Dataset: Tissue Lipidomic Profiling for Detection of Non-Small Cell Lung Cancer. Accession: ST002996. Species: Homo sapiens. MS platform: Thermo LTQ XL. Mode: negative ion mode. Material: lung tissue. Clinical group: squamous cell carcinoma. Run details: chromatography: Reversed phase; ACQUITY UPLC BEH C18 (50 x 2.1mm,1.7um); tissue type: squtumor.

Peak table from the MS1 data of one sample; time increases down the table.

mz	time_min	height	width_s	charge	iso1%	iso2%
160.998	7.14	4.6e4	19	-	-	-
226.801	7.16	1.7e5	44	-	-	-
871.574	7.16	1.4e5	36	1	56	-
922.606	7.16	1.1e5	16	-	-	-
232.931	7.16	8.0e4	43	-	-	-
201.041	7.16	7.5e4	10	-	-	-
260.983	7.16	6.5e4	44	-	-	-
169.023	7.16	6.4e4	19	-	-	-
362.715	7.16	6.0e4	25	-	-	-
279.053	7.18	2.7e5	40	-	-	-
117.019	7.18	1.1e5	14	-	-	-
746.571	7.18	7.8e4	16	-	-	-
156.030	7.18	7.5e4	21	-	-	-
183.067	7.18	7.4e4	31	-	-	-
666.059	7.18	5.6e4	9	-	-	-
382.088	7.18	5.0e4	13	-	-	-
159.066	7.20	9.6e4	38	-	-	-
720.495	7.20	7.8e4	15	-	-	-
125.023	7.20	6.6e4	37	-	-	-
196.051	7.20	6.6e4	36	-	-	-
154.997	7.22	2.3e5	171	-	-	-
794.536	7.22	9.8e4	38	-	-	-
746.582	7.22	9.1e4	16	-	-	-
232.988	7.22	6.6e4	35	-	-	-
199.062	7.22	6.2e4	34	-	-	-
283.264	7.22	5.3e4	9	-	-	-
224.803	7.24	2.0e5	51	-	-	-
193.023	7.24	1.6e5	40	-	-	-
106.040	7.24	1.0e5	54	-	-	-
196.062	7.24	8.9e4	32	-	-	-
163.003	7.24	8.3e4	27	-	-	-
137.034	7.24	7.9e4	63	-	-	-
236.057	7.24	7.3e4	22	-	-	-
249.042	7.24	6.4e4	37	-	-	-
210.041	7.24	6.0e4	30	-	-	-
168.056	7.24	5.8e4	19	-	-	-
163.025	7.26	3.0e5	35	-	-	-
107.024	7.26	2.8e5	35	-	-	-
145.051	7.26	1.3e5	22	-	-	-
244.067	7.26	1.2e5	25	-	-	-
280.093	7.26	1.1e5	27	-	-	-
109.998	7.26	1.0e5	38	-	-	-
163.907	7.26	7.9e4	58	-	-	-
120.055	7.26	7.8e4	55	-	-	-
151.039	7.26	6.4e4	16	-	-	-
224.046	7.26	6.2e4	14	-	-	-
224.057	7.26	5.9e4	34	-	-	-
278.056	7.28	8.7e4	34	-	-	-
296.068	7.28	8.7e4	32	-	-	-
792.571	7.28	8.3e4	8	-	-	-
758.498	7.28	4.9e4	15	-	-	-
176.961	7.28	4.7e4	8	-	-	-
762.564	7.30	3.4e5	30	-	-	-
808.512	7.30	1.5e5	25	-	-	-
566.516	7.30	1.4e5	20	1	46	-
212.046	7.30	7.0e4	27	-	-	-
185.035	7.30	5.8e4	20	-	-	-
247.062	7.30	5.5e4	18	-	-	-
164.034	7.30	5.3e4	17	-	-	-
278.093	7.32	2.4e5	36	-	-	-
842.591	7.34	3.2e5	27	1	53	-
132.055	7.34	1.0e5	28	-	-	-
260.058	7.34	9.1e4	34	-	-	-
176.046	7.34	8.1e4	31	-	-	-
170.046	7.34	7.6e4	32	-	-	-
136.050	7.34	7.6e4	42	-	-	-
115.002	7.34	6.7e4	27	-	-	-
118.028	7.34	5.9e4	14	-	-	-
136.039	7.34	4.7e4	9	-	-	-
794.570	7.36	1.7e5	15	1	61	-
898.620	7.36	7.3e4	10	-	-	-
226.036	7.36	6.9e4	29	-	-	-
187.062	7.36	6.0e4	18	-	-	-
149.046	7.36	5.6e4	15	-	-	-
220.062	7.36	4.8e4	17	-	-	-
112.011	7.36	4.6e4	8	-	-	-
864.612	7.37	4.5e5	27	1	53	-
377.086	7.37	8.5e4	34	-	-	-
157.040	7.37	8.3e4	25	-	-	-
923.583	7.37	7.6e4	17	-	-	-
191.035	7.37	6.6e4	30	-	-	-
735.517	7.37	6.3e4	12	-	-	-
174.066	7.37	6.2e4	18	-	-	-
185.081	7.37	6.1e4	25	-	-	-
162.066	7.37	5.9e4	23	-	-	-
188.009	7.37	5.7e4	29	-	-	-
755.544	7.37	5.3e4	21	-	-	-
187.041	7.39	5.6e4	18	-	-	-
170.071	7.39	5.5e4	23	-	-	-
136.998	7.39	4.9e4	10	-	-	-
763.569	7.41	2.0e5	31	-	-	-
225.012	7.41	1.2e5	24	-	-	-
211.062	7.41	7.0e4	40	-	-	-
110.023	7.41	6.1e4	29	-	-	-
119.034	7.41	5.6e4	9	-	-	-
143.070	7.41	4.9e4	6	-	-	-
149.034	7.43	9.0e4	32	-	-	-
174.030	7.43	8.9e4	55	-	-	-
248.082	7.43	5.7e4	21	-	-	-
249.078	7.45	1.9e5	28	-	-	-
